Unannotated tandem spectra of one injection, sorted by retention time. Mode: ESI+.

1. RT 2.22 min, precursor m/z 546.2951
226.1191[100%], 155.0810[50%], 429.2452[42%], 141.1013[28%],
171.0765[24%], 372.2242[21%], 510.7748[21%], 169.0960[20%],
297.1566[20%], 269.1594[19%], 339.2077[19%], 169.1346[18%],
204.1347[17%], 127.0867[16%], 546.2939[13%], 268.1312[13%],
198.1222[11%], 430.2495[10%]

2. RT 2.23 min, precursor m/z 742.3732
501.2292[100%], 742.3715[46%], 331.1614[28%], 502.2354[26%],
155.0809[11%], 127.0845[11%], 187.1091[10%], 171.0763[9%],
483.2169[9%], 572.2612[9%], 388.1855[8%], 480.7473[8%],
171.1119[7%], 242.1121[7%], 394.1726[6%], 376.2179[6%],
573.2638[5%], 601.3016[5%]

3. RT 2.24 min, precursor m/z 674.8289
674.8248[100%], 127.0856[45%], 155.0806[37%], 527.2822[27%],
242.1120[18%], 525.7639[17%], 430.2289[16%], 584.3031[15%],
299.1329[15%], 281.1217[14%], 70.0640[14%], 226.1207[13%],
260.1608[13%], 524.2414[10%], 115.0865[10%], 242.1499[9%],
509.2642[9%], 224.1023[9%]

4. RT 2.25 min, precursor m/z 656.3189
484.2509[100%], 373.1701[96%], 558.2999[76%], 656.3215[70%],
187.0723[56%], 203.1024[53%], 484.7544[43%], 242.1129[41%],
159.0740[40%], 512.7624[39%], 563.2823[33%], 272.1603[30%],
155.0816[28%], 327.1283[27%], 563.7858[27%], 127.0863[26%],
224.1039[25%], 141.0642[25%]

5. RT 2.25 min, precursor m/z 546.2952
226.1188[100%], 155.0818[90%], 429.2480[53%], 171.0759[45%],
297.1555[38%], 169.0957[32%], 141.1017[32%], 269.1605[30%],
372.2221[29%], 169.1312[24%], 204.1383[24%], 339.2067[22%],
510.7774[22%], 546.2920[19%], 127.0873[18%], 398.2225[17%],
499.2539[16%], 130.0859[15%]

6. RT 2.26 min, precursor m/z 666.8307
666.8304[100%], 155.0806[36%], 127.0864[34%], 511.2863[27%],
517.7654[18%], 414.2345[16%], 226.1184[16%], 244.1662[16%],
299.1358[15%], 568.3112[15%], 70.0645[14%], 546.2766[14%],
242.1138[13%], 518.2680[12%], 281.1251[10%], 622.0286[10%],
283.1397[10%], 658.3229[9%]

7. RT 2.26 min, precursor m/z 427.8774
173.0920[100%], 145.0968[80%], 189.0864[78%], 86.0598[61%],
195.0872[55%], 157.0970[47%], 129.1015[44%], 167.0906[43%],
110.0711[39%], 171.0762[36%], 86.0955[32%], 178.0603[32%],
143.1171[28%], 291.1191[23%], 72.0812[23%], 309.1330[21%],
143.0834[21%], 184.1081[20%]

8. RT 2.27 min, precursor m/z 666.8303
666.8287[100%], 127.0865[54%], 155.0814[51%], 511.2876[35%],
414.2353[22%], 224.1043[21%], 242.1129[18%], 568.3096[18%],
517.7659[17%], 299.1367[16%], 244.1654[15%], 70.0643[14%],
281.1252[13%], 301.1874[12%], 518.2710[12%], 226.1203[11%],
546.2791[11%], 283.1397[9%]

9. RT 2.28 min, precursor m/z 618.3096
540.0060[100%], 187.0717[60%], 477.9885[36%], 558.0177[32%],
200.1026[28%], 554.3022[26%], 159.0761[25%], 258.1086[24%],
213.0862[24%], 475.9944[23%], 226.1183[21%], 155.0800[20%],
315.1298[20%], 415.9720[19%], 284.1242[18%], 129.0649[18%],
283.1402[18%], 361.7004[18%]

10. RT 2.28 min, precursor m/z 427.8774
173.0919[100%], 189.0875[61%], 195.0869[60%], 167.0882[49%],
145.0971[44%], 86.0594[36%], 86.0966[28%], 366.1509[26%],
110.0718[22%], 70.0648[22%], 122.0712[20%], 129.0994[20%],
178.0607[19%], 175.1174[19%], 127.0860[18%], 171.0758[18%],
185.0925[18%], 184.1113[17%]

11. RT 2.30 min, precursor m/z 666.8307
666.8300[100%], 127.0864[52%], 155.0815[41%], 511.2882[33%],
414.2346[22%], 224.1035[18%], 568.3091[18%], 517.7665[16%],
242.1142[16%], 244.1657[15%], 226.1185[15%], 299.1351[14%],
281.1247[14%], 70.0647[13%], 546.2773[11%], 512.2903[11%],
301.1871[10%], 518.2684[10%]

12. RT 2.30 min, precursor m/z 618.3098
540.0064[100%], 187.0713[65%], 159.0758[37%], 258.1083[37%],
200.1035[35%], 477.9897[35%], 155.0809[34%], 554.3035[34%],
558.0170[32%], 213.0871[27%], 315.1301[26%], 284.1250[26%],
386.1668[23%], 341.1455[23%], 129.0658[22%], 497.2839[21%],
226.1187[21%], 358.1717[21%]

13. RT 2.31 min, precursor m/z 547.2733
388.2197[100%], 171.0757[74%], 499.2544[58%], 155.0810[52%],
499.5899[44%], 129.1025[40%], 147.1112[39%], 242.1127[34%],
143.0819[33%], 70.0646[32%], 130.0864[29%], 275.1750[23%],
127.0856[21%], 284.1219[19%], 218.1508[19%], 99.0544[15%],
471.2318[13%], 86.0956[12%]

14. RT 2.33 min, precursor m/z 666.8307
666.8305[100%], 127.0861[65%], 155.0815[51%], 511.2886[43%],
414.2357[26%], 242.1135[23%], 568.3091[22%], 224.1036[21%],
517.7671[20%], 70.0649[20%], 226.1187[19%], 281.1241[18%],
299.1362[17%], 244.1650[16%], 301.1870[13%], 512.2905[13%],
283.1417[11%], 518.2714[10%]

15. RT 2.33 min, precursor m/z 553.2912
129.1021[100%], 382.7056[78%], 101.0705[45%], 383.2077[39%],
157.0975[39%], 466.2397[35%], 285.1563[28%], 155.0806[27%],
127.0867[26%], 168.0769[26%], 186.0865[25%], 497.2830[24%],
342.1786[22%], 312.1667[22%], 334.1797[21%], 268.1286[21%],
466.7425[19%], 255.1457[18%]

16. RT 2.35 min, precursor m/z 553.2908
129.1020[100%], 382.7062[72%], 101.0702[54%], 157.0968[42%],
383.2071[37%], 466.2405[36%], 186.0868[27%], 497.2830[27%],
155.0810[27%], 127.0862[26%], 285.1555[24%], 334.1786[23%],
84.0436[20%], 168.0769[20%], 329.1924[19%], 268.1299[19%],
312.1659[18%], 158.0928[18%]

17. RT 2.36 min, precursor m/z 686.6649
633.9747[100%], 633.6410[91%], 634.3092[56%], 582.2982[25%],
634.6447[23%], 127.0863[18%], 686.6647[17%], 601.6246[15%],
268.1288[15%], 582.8011[15%], 171.0776[14%], 70.0645[14%],
601.2900[13%], 155.0817[12%], 256.1285[11%], 175.1186[10%],
652.9817[8%], 634.9771[7%]

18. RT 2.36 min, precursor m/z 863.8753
770.8439[100%], 771.3441[73%], 863.8757[71%], 771.8450[47%],
758.3634[46%], 650.2889[40%], 242.1138[36%], 650.7943[31%],
428.1775[23%], 155.0812[18%], 772.3458[17%], 651.2921[16%],
759.3628[15%], 693.8074[9%], 762.3390[9%], 300.1183[9%],
855.3637[7%], 761.8369[7%]

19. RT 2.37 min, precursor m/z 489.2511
143.1183[100%], 127.0861[50%], 155.0814[31%], 129.1018[29%],
70.0646[28%], 101.0710[27%], 175.1184[26%], 171.0759[22%],
360.2364[21%], 186.1240[19%], 86.0957[19%], 266.1143[19%],
268.1290[18%], 171.1127[18%], 177.1017[16%], 120.0809[16%],
299.1724[15%], 422.2163[15%]

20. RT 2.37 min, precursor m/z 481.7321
171.0759[100%], 70.0642[73%], 129.1015[67%], 127.0856[60%],
120.0802[45%], 318.1441[43%], 333.1768[39%], 404.2106[36%],
147.1136[34%], 143.0811[32%], 130.0857[26%], 155.0809[26%],
177.1017[24%], 410.2099[24%], 84.0801[24%], 409.7004[23%],
361.1805[23%], 240.1323[20%]

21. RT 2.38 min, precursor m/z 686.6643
633.9743[100%], 633.6400[100%], 634.3086[58%], 582.2981[27%],
634.6411[24%], 70.0647[20%], 127.0863[20%], 268.1294[18%],
582.7993[17%], 686.6627[17%], 171.0768[16%], 601.2898[16%],
155.0808[16%], 601.6243[14%], 175.1186[13%], 256.1293[10%],
159.0766[10%], 544.6000[9%]

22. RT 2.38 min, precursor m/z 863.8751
770.8428[100%], 771.3444[83%], 863.8753[72%], 758.3599[47%],
771.8454[38%], 650.2897[36%], 242.1132[33%], 650.7919[22%],
428.1760[22%], 772.3475[19%], 155.0820[16%], 759.3631[16%],
642.2917[14%], 651.2913[13%], 642.7960[12%], 187.0701[11%],
761.8394[10%], 258.1080[10%]

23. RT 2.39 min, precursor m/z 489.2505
143.1171[100%], 120.0807[67%], 127.0869[54%], 301.1863[52%],
155.0808[50%], 177.1021[48%], 171.0772[41%], 70.0649[35%],
175.1176[32%], 86.0605[32%], 129.1008[31%], 268.1284[28%],
266.1130[22%], 171.1131[21%], 226.1184[21%], 187.1089[20%],
360.2372[20%], 422.2185[19%]

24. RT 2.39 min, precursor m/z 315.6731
143.1178[100%], 86.0960[72%], 255.1465[48%], 175.1194[42%],
127.0863[40%], 312.1653[37%], 70.0645[34%], 158.0914[29%],
155.0812[27%], 104.0516[20%], 116.0704[18%], 215.1136[16%],
140.0813[15%], 152.0810[14%], 115.0849[12%], 114.1017[12%],
87.0974[11%], 213.1237[11%]

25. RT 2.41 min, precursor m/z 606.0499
171.0764[100%], 388.2185[72%], 86.0595[49%], 143.0815[44%],
396.1883[31%], 127.0861[30%], 242.1126[29%], 155.0813[27%],
147.1125[26%], 101.0702[25%], 130.0851[24%], 129.1022[24%],
145.0966[24%], 242.1502[22%], 218.1497[21%], 226.1199[18%],
299.1719[18%], 275.1717[17%]

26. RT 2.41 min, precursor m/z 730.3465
187.0708[100%], 518.2568[91%], 159.0758[84%], 518.7596[40%],
671.3358[33%], 141.0654[33%], 327.1292[28%], 288.1187[24%],
127.0861[22%], 171.0761[21%], 333.1769[21%], 501.2644[21%],
615.6349[20%], 270.1084[20%], 70.0641[19%], 268.1297[19%],
469.7305[19%], 724.0084[19%]

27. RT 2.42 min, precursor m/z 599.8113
556.3184[100%], 101.0695[65%], 463.7547[58%], 145.0602[55%],
162.0878[45%], 273.1180[43%], 557.3218[37%], 272.1237[35%],
499.2986[30%], 464.2588[30%], 171.0766[29%], 143.0808[24%],
175.1183[22%], 226.1188[21%], 186.0870[18%], 86.0595[18%],
539.2916[17%], 117.0644[16%]

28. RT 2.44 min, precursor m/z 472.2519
143.1173[100%], 171.1127[39%], 204.1339[33%], 129.1015[26%],
171.0765[25%], 462.2087[24%], 459.2553[21%], 207.1237[19%],
228.1331[18%], 72.0799[18%], 377.1928[17%], 155.0811[17%],
147.1125[17%], 235.1185[15%], 127.0867[14%], 130.0855[13%],
157.0963[13%], 110.0702[12%]

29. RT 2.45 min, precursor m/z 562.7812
171.0758[100%], 301.1866[36%], 143.0809[29%], 284.1598[20%],
541.2225[17%], 204.1340[13%], 256.1653[9%], 421.2039[9%],
86.0593[8%], 562.7801[8%], 172.0792[7%], 371.1550[7%],
86.0955[7%], 302.1895[6%], 155.0809[6%], 513.2311[6%],
421.7040[6%], 147.1121[5%]

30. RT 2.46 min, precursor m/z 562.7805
171.0758[100%], 301.1866[37%], 143.0808[32%], 284.1595[19%],
541.2236[18%], 204.1338[13%], 421.2051[11%], 86.0592[11%],
172.0785[9%], 371.1561[9%], 256.1648[8%], 562.7804[7%],
86.0957[7%], 302.1887[6%], 513.2297[6%], 421.7070[6%],
542.2250[5%], 129.1014[5%]

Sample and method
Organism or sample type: Acinonyx jubatus
Instrument: maXis
Preparation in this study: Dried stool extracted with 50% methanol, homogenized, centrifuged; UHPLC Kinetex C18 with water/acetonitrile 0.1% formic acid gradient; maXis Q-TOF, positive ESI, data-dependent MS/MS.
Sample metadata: health: unhealthy (liver necrosis syndrome or other condition); material: feces
Study: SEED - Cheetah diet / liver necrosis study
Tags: cheetah, liver, diet, food, fecal
